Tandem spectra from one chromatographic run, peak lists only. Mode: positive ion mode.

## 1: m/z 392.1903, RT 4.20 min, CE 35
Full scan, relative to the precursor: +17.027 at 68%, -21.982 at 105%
s, 30-100%: 392.190 | w, 0-10%: 87.992	94.924	120.080	149.023	259.137	262.218	262.935	374.180

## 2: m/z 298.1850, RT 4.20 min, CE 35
s, 30-100%: 60.526	70.674	72.080	87.044	100.572	109.225	173.460	189.294	209.030

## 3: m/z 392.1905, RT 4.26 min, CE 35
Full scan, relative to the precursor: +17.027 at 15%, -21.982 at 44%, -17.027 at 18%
s, 30-100%: 392.190 | w, 0-10%: 74.964	110.110	184.198	242.222	246.265	258.205	311.801	344.213	380.265

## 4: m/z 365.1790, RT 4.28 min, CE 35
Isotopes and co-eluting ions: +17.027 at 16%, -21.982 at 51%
s, 30-100%: 365.179 | w, 0-10%: 77.046	78.908	92.093	125.855	132.149	137.032	152.156	243.222

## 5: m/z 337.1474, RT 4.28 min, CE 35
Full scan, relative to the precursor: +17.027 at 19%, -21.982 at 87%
s, 30-100%: 337.147 | w, 0-10%: 104.849	162.101	194.140	204.986	279.020	289.125	302.915	319.137

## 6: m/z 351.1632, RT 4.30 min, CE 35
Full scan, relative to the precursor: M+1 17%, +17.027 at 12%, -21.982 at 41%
s, 30-100%: 351.163 | w, 0-10%: 93.036	263.127	348.955

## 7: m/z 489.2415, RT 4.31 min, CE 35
s, 30-100%: 489.241 | w, 0-10%: 89.059	133.085	149.886	201.156	304.125	362.180	368.199	393.079	444.216

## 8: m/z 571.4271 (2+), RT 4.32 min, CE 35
s, 30-100%: 133.085	177.111	221.137 | m, 10-30%: 147.350	147.360	147.370	173.458	240.807	857.843	879.145

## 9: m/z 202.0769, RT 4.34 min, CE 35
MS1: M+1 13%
s, 30-100%: 202.077 | w, 0-10%: 156.138

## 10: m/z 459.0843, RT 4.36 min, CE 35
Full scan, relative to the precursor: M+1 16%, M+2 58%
s, 30-100%: 100.086	162.008 | m, 10-30%: 279.069 | w, 0-10%: 83.060	162.992	180.018	198.000	203.034	278.061	343.031

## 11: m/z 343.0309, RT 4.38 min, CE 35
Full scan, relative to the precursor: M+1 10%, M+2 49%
s, 30-100%: 100.086 | m, 10-30%: 162.007	174.149	196.166	198.175	279.069

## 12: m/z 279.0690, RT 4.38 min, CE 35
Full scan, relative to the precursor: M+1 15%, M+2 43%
s, 30-100%: 149.023	162.008	162.992	219.056 | m, 10-30%: 201.046 | w, 0-10%: 57.070	186.008	203.034	258.905	275.909

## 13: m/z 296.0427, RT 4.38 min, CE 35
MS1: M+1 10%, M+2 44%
s, 30-100%: 198.000 | m, 10-30%: 221.016	267.003 | w, 0-10%: 62.929	102.037	116.052	135.981	179.989	207.996	251.063

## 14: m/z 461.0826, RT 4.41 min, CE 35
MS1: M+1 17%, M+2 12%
s, 30-100%: 100.086	101.090	164.006 | m, 10-30%: 101.084	162.008	165.009	282.070 | w, 0-10%: 235.782	281.066	435.881

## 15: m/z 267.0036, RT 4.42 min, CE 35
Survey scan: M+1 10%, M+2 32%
s, 30-100%: 83.064	98.983	110.070	198.000 | m, 10-30%: 55.029	55.076	55.077	55.085	172.939

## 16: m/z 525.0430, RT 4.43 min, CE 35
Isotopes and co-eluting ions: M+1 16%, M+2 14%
s, 30-100%: 100.086	281.067 | m, 10-30%: 162.008	164.006 | w, 0-10%: 89.059	203.034	205.032	279.068	280.059	345.028

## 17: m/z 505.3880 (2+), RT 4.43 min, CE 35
s, 30-100%: 133.085	173.463	177.111 | m, 10-30%: 173.453	199.124	243.152	362.221	459.277	481.862	496.875

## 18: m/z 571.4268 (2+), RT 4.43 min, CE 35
s, 30-100%: 133.085	173.461	177.111 | m, 10-30%: 134.089	221.138	295.490	297.305	371.225	468.920	1057.348

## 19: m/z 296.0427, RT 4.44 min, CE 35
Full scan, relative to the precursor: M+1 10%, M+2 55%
s, 30-100%: 198.000 | m, 10-30%: 221.016	267.004 | w, 0-10%: 62.929	116.052	135.981	179.989	207.995	251.063

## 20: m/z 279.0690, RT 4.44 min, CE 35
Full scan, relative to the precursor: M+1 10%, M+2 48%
s, 30-100%: 162.008	162.992	219.056 | m, 10-30%: 149.023	201.046 | w, 0-10%: 100.086	173.051	186.007	203.034	279.069

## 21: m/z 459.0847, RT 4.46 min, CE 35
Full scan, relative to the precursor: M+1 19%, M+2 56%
s, 30-100%: 100.086	162.008	279.069 | m, 10-30%: 203.034 | w, 0-10%: 162.992	180.018	198.000	249.022	278.061	343.030

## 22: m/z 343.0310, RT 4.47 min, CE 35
s, 30-100%: 70.065	86.060	93.885	100.086	126.054	131.081	162.007	240.231	279.069 | m, 10-30%: 240.035

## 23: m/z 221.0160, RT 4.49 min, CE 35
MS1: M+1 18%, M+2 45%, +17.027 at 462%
s, 30-100%: 198.000 | m, 10-30%: 221.016 | w, 0-10%: 57.988	62.929	85.889	89.940	123.127	135.981	162.166	202.906

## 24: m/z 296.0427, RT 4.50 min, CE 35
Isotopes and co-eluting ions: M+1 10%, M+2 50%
s, 30-100%: 198.000 | m, 10-30%: 221.016	267.003 | w, 0-10%: 108.970	116.052	135.981	152.012	179.989	207.996	251.063

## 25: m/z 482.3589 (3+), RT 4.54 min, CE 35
s, 30-100%: 184.072	207.996	237.034	238.042	482.359 | m, 10-30%: 138.992	173.457	173.466	198.000	283.174

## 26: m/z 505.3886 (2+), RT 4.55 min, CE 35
s, 30-100%: 133.085	173.460	177.111 | m, 10-30%: 204.896	223.975	239.859	362.222	375.146	671.532	1007.283

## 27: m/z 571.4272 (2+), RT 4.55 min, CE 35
s, 30-100%: 133.085	147.363	173.460	177.111 | m, 10-30%: 147.345	147.353	147.372	563.414	784.495	897.521

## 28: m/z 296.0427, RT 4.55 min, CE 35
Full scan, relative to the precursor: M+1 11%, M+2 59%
s, 30-100%: 198.000 | m, 10-30%: 221.016	267.004 | w, 0-10%: 57.955	62.929	116.052	135.981	179.989	207.996	251.063

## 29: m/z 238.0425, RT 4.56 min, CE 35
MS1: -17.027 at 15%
s, 30-100%: 138.992	198.000	238.042 | m, 10-30%: 62.929	120.982	135.981	162.008 | w, 0-10%: 70.065	206.844	221.015

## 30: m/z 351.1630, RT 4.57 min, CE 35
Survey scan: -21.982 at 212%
s, 30-100%: 351.163 | w, 0-10%: 111.040	174.037	199.118	209.075	214.185	307.131

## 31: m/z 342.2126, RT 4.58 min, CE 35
s, 30-100%: 70.065	98.059	126.054	135.058	169.096	197.091	208.095	221.742	254.113	271.053

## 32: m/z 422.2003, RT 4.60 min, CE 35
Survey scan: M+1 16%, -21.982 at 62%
s, 30-100%: 422.200 | w, 0-10%: 267.318	378.174

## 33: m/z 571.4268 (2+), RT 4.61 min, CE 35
s, 30-100%: 133.085 | m, 10-30%: 147.338	147.347	147.357	147.366	173.462	177.111	221.138	532.206	590.525

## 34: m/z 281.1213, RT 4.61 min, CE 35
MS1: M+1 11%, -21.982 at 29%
s, 30-100%: 281.121 | m, 10-30%: 70.065 | w, 0-10%: 59.067	61.997	79.087	82.016	127.128

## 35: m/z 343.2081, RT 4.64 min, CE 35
s, 30-100%: 70.878	86.060	128.070	131.081	139.185	184.927	240.232	246.893	282.695	327.975

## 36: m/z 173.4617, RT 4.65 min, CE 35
s, 30-100%: 52.064	57.941	67.957	70.065	114.054

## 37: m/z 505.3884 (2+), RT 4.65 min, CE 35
s, 30-100%: 133.085	173.458	177.111	221.137	341.145	362.222 | m, 10-30%: 173.467	190.435	555.110	591.355

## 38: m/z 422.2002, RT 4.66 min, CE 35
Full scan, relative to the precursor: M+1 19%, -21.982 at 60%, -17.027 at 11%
s, 30-100%: 422.200 | w, 0-10%: 148.009	223.007	279.181	281.159	377.179	378.175	398.027	404.189	418.282

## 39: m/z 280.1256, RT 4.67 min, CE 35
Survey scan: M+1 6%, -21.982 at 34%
s, 30-100%: 280.126 | m, 10-30%: 194.089	220.060 | w, 0-10%: 61.931	132.998	149.022	160.019	181.186

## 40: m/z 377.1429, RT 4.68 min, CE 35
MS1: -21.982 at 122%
s, 30-100%: 317.121	336.115	377.143 | m, 10-30%: 239.063 | w, 0-10%: 126.144	134.120	217.134	221.053	263.056	325.029

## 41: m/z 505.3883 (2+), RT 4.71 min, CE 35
s, 30-100%: 133.085	173.460	177.111	341.145 | m, 10-30%: 266.111	284.122	362.222	496.875	501.411	503.303

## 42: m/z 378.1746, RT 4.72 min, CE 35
s, 30-100%: 378.174 | m, 10-30%: 337.118 | w, 0-10%: 62.066	120.080	180.101	193.090	276.131	295.114	318.124	319.164

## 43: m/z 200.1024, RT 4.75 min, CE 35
s, 30-100%: 57.070	59.891	70.065	99.063	115.086	135.965	155.081	162.082 | m, 10-30%: 75.099	102.916

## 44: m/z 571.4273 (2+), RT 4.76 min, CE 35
s, 30-100%: 133.085	147.351	147.361	173.459	177.112	221.138	563.412 | m, 10-30%: 147.341	178.114	243.652

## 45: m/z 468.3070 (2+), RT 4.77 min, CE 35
s, 30-100%: 104.106	184.072	468.307 | m, 10-30%: 133.085	187.107	215.139	283.174	450.297 | w, 0-10%: 173.458	873.212

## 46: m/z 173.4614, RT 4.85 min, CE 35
s, 30-100%: 55.031	57.838	64.618	87.454	89.663

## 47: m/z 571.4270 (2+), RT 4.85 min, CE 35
s, 30-100%: 133.085	147.359	177.111 | m, 10-30%: 134.088	147.339	147.350	147.369	147.379	173.459	1125.336

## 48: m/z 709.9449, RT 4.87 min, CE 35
s, 30-100%: 89.060	133.086	177.113 | m, 10-30%: 87.044	281.284	540.267	554.359	608.394	634.216	664.458

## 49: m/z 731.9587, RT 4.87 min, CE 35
s, 30-100%: 89.060	133.086 | m, 10-30%: 87.044	177.112	199.126	201.097	201.839	412.892	643.100	718.776

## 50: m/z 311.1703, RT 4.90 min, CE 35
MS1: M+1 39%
s, 30-100%: 70.065	84.044	86.096	87.055	197.128	232.851	311.171 | m, 10-30%: 297.871

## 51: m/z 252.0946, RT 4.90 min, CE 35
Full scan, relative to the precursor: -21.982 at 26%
s, 30-100%: 252.094 | w, 0-10%: 69.941	80.910	93.131	115.836	123.899	140.069	222.084	234.083

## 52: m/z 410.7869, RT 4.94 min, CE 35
s, 30-100%: 70.065	112.075	116.070	140.070	173.091	307.895	343.040	388.052 | m, 10-30%: 72.055

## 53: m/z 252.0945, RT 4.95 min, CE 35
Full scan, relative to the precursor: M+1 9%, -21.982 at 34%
s, 30-100%: 252.094 | m, 10-30%: 234.083 | w, 0-10%: 120.070	184.945	185.059	200.856	215.779	222.084

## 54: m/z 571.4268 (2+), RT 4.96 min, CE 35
s, 30-100%: 133.085	173.463	177.111 | m, 10-30%: 147.342	147.361	147.371	428.762	563.417	620.324	949.721

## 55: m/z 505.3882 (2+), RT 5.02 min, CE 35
s, 30-100%: 133.085	147.362	173.460	177.111	362.220 | m, 10-30%: 147.353	221.137	564.355	591.356	649.129

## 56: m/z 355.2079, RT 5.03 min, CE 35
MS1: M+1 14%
s, 30-100%: 68.055	70.065	72.950	92.033	109.020	129.101	228.764	242.149	270.911	281.963

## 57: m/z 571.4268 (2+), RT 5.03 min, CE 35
s, 30-100%: 133.085	173.461	177.111	514.224	563.413 | m, 10-30%: 134.089	147.344	147.354	147.363	147.373

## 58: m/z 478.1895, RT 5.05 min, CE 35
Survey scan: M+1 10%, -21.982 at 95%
s, 30-100%: 478.189 | w, 0-10%: 102.920	280.126	312.879	332.951	337.147	342.332	361.147	369.906	460.179

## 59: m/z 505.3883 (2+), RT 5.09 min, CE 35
s, 30-100%: 133.085	173.456	173.466	177.112	221.137	362.221 | m, 10-30%: 286.689	461.206	697.366	718.643

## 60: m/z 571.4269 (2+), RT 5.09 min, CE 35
s, 30-100%: 133.085	173.462	177.111	514.225 | m, 10-30%: 147.353	147.362	428.262	563.415	741.465	898.121

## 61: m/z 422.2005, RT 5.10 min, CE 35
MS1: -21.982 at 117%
s, 30-100%: 422.200 | w, 0-10%: 71.085	81.029	195.214	231.275	284.990	377.180

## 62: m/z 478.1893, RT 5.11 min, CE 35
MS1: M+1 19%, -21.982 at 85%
s, 30-100%: 478.189 | w, 0-10%: 89.059	137.921	152.155	227.215	280.125	337.147	361.147	450.197	460.179

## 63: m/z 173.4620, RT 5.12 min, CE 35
s, 30-100%: 54.161	55.512	60.960	61.977	91.790	121.544	138.627	173.464

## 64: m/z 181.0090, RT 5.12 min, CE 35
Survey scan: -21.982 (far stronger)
s, 30-100%: 97.915	100.070	105.072	114.032	121.076	160.110	163.086	178.954	181.009

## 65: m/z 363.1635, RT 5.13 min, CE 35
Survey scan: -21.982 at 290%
s, 30-100%: 363.163 | w, 0-10%: 96.908	140.947	185.023	193.058	286.289	295.853	306.088	339.978

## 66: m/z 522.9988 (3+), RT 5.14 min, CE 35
s, 30-100%: 133.085	173.455	173.465	177.111 | m, 10-30%: 351.864	480.704	725.764	769.150	780.882	1390.370

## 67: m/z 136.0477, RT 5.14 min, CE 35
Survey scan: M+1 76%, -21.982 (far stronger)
s, 30-100%: 50.955	54.949	60.986	66.041	91.054	132.037

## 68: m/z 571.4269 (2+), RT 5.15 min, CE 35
s, 30-100%: 133.085	147.360	173.463	177.111	221.137 | m, 10-30%: 147.350	147.370	147.379	394.184	977.151

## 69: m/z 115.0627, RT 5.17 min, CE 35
s, 30-100%: 70.065	115.063 | m, 10-30%: 73.047	87.074

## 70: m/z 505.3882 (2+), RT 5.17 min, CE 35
s, 30-100%: 133.085	147.361	177.111 | m, 10-30%: 147.350	147.369	173.458	173.465	221.137	362.221	385.367

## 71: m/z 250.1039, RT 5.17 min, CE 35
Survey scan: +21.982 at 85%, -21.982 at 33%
s, 30-100%: 114.066 | w, 0-10%: 88.944	125.150	161.999	226.846

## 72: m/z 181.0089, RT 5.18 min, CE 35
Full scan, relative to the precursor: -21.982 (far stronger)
s, 30-100%: 59.085	61.906	138.971	181.009

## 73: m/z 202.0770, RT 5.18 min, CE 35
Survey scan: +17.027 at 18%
s, 30-100%: 202.077 | w, 0-10%: 52.057	71.878	81.884	121.968	127.924	146.078	178.860

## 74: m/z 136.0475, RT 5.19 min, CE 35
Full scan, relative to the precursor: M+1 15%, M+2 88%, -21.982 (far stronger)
s, 30-100%: 136.049 | m, 10-30%: 63.077	88.895	91.054	100.075	109.010

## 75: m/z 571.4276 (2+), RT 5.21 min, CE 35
s, 30-100%: 133.085	147.359	177.111 | m, 10-30%: 134.089	147.349	147.369	173.463	704.634	768.456	948.216

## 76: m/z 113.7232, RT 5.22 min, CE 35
s, 30-100%: 72.044	86.071 | m, 10-30%: 91.753

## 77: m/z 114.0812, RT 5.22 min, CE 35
s, 30-100%: 86.071 | m, 10-30%: 72.044 | w, 0-10%: 104.081

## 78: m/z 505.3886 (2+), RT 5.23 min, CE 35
s, 30-100%: 133.085	147.360	173.463	177.111 | m, 10-30%: 147.350	147.380	199.124	220.737	221.138	503.303

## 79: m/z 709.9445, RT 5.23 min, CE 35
s, 30-100%: 89.060	133.086 | m, 10-30%: 87.044	88.041	177.112	252.314	414.834

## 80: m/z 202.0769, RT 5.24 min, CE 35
s, 30-100%: 202.077 | w, 0-10%: 57.080	78.075

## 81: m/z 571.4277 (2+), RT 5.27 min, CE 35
s, 30-100%: 133.085	173.463	177.111	221.137	905.694 | m, 10-30%: 344.765	477.657	720.940	880.193	993.739

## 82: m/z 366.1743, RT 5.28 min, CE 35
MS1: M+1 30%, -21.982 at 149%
s, 30-100%: 366.174 | w, 0-10%: 66.089	80.063	165.092

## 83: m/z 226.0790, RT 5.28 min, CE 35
s, 30-100%: 70.065	226.079 | m, 10-30%: 96.044	111.102	199.063	201.817	207.199	214.764

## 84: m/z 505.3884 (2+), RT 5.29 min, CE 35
s, 30-100%: 133.085	173.457	173.467	177.111	362.222 | m, 10-30%: 218.252	221.138	387.671	428.771	635.385

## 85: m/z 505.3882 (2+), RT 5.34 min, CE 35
s, 30-100%: 133.085	173.460	177.111 | m, 10-30%: 221.137	362.221	453.133	496.875	503.307 | w, 0-10%: 427.548	564.239

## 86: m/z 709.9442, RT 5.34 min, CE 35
s, 30-100%: 89.060	133.086 | m, 10-30%: 87.044	177.112	199.126	392.879	499.472	552.329	567.525	664.460

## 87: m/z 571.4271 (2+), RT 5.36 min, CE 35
s, 30-100%: 133.085	173.463	177.111 | m, 10-30%: 134.088	147.351	147.361	147.380	178.115	199.124	697.439

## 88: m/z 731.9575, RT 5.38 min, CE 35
s, 30-100%: 87.044	89.060	133.086	177.113 | m, 10-30%: 229.113	251.114	276.867	299.250	337.918	629.275

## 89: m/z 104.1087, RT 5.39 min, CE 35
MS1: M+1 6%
s, 30-100%: 58.065	60.080	104.106 | w, 0-10%: 59.073

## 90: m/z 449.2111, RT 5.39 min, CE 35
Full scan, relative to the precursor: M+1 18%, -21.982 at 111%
s, 30-100%: 449.211 | w, 0-10%: 113.993	182.187	276.338	330.263	423.153

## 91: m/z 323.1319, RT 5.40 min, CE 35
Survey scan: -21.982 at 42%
s, 30-100%: 323.132 | w, 0-10%: 77.891	106.079	139.916	187.106	275.039	279.105	282.260

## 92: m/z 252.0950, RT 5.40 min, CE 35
s, 30-100%: 252.095 | m, 10-30%: 77.935	101.046	136.123	249.750

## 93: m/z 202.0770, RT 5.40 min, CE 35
s, 30-100%: 202.077 | w, 0-10%: 61.905	127.167	129.085	151.983	161.103	170.209	195.954

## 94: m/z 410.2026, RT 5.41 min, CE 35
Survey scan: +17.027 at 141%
s, 30-100%: 70.065	76.872	157.190	174.942	221.903	306.260	315.185	339.164

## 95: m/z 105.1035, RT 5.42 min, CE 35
s, 30-100%: 59.068	60.080	61.084 | m, 10-30%: 58.065

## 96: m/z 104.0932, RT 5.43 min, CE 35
s, 30-100%: 58.065	60.080 | w, 0-10%: 59.073

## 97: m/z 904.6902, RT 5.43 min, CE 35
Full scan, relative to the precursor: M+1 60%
s, 30-100%: 104.124	108.017	113.847	133.085	348.308	366.152	366.183	498.276	541.767	604.513

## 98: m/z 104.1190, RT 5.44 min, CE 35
s, 30-100%: 58.065	60.080 | w, 0-10%: 59.073

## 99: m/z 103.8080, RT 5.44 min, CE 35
s, 30-100%: 60.080 | m, 10-30%: 58.065 | w, 0-10%: 59.073

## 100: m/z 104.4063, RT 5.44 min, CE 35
s, 30-100%: 60.080 | m, 10-30%: 58.065 | w, 0-10%: 59.073

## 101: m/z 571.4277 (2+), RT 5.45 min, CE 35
s, 30-100%: 133.085	173.457	177.111	214.728	221.138	417.377	472.438	527.251	905.694	985.235

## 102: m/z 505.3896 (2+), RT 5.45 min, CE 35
s, 30-100%: 133.085	147.344	147.363	173.461	177.111	221.137	362.221 | m, 10-30%: 147.352	290.277	690.712

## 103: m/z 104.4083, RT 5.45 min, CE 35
s, 30-100%: 60.080 | m, 10-30%: 58.065 | w, 0-10%: 59.073

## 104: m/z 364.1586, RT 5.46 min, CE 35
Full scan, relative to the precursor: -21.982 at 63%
s, 30-100%: 364.158 | w, 0-10%: 120.080	158.864	221.185	238.199	265.126	312.147	315.153	319.137	346.147

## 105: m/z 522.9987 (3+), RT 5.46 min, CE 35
s, 30-100%: 133.085	147.353	147.361	147.371	147.379	173.458	221.137	398.347	729.518	889.702

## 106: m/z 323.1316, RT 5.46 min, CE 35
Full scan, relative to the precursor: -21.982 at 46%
s, 30-100%: 323.131 | m, 10-30%: 104.107	110.150	205.109	210.874	282.778	290.939

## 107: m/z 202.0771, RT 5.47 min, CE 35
s, 30-100%: 202.077 | w, 0-10%: 57.896	58.048	64.021	120.958	130.987	156.873

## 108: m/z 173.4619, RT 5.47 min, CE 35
s, 30-100%: 77.672	90.049	95.804	114.525	125.148	141.636	159.587	173.462

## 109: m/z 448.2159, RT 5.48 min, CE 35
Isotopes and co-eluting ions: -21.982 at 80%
s, 30-100%: 448.215 | w, 0-10%: 101.107	106.004	290.122	403.193

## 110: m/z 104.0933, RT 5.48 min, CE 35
s, 30-100%: 60.080 | m, 10-30%: 58.065 | w, 0-10%: 59.073

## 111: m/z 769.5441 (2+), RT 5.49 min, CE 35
s, 30-100%: 133.085	173.457	173.467 | m, 10-30%: 177.111	221.137	283.173	358.939	856.729	1304.325	1447.420

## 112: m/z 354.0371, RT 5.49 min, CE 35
s, 30-100%: 70.065	82.982	103.066	103.075	139.103	186.123	226.081

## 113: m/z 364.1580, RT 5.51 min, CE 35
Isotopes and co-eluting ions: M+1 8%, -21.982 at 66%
s, 30-100%: 364.158 | w, 0-10%: 132.065	180.227	207.974	208.105	319.136	346.147

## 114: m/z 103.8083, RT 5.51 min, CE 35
s, 30-100%: 60.080 | m, 10-30%: 58.065 | w, 0-10%: 59.073

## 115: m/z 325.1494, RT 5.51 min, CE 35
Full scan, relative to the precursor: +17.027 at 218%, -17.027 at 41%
s, 30-100%: 70.065 | m, 10-30%: 65.075	155.883	210.178	262.033 | w, 0-10%: 92.062	110.859	130.890	301.073

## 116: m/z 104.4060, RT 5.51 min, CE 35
s, 30-100%: 58.065	60.080 | w, 0-10%: 59.073

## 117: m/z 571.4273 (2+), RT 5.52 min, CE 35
s, 30-100%: 133.085	173.457	173.466	177.111 | m, 10-30%: 221.137	563.414	580.856	768.462	871.344	978.199

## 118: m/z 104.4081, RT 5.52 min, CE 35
s, 30-100%: 58.065	60.080 | w, 0-10%: 59.073

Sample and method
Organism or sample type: Homo sapiens
Instrument: Obitrap ID-X Tribrid
Sample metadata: time: 2-10 days (fresh, pre-placement); decomposition stage: Fresh; method: HILIC, positive ESI, metabolomics; clinical group: deceased body donor; material: tibial bone
Study: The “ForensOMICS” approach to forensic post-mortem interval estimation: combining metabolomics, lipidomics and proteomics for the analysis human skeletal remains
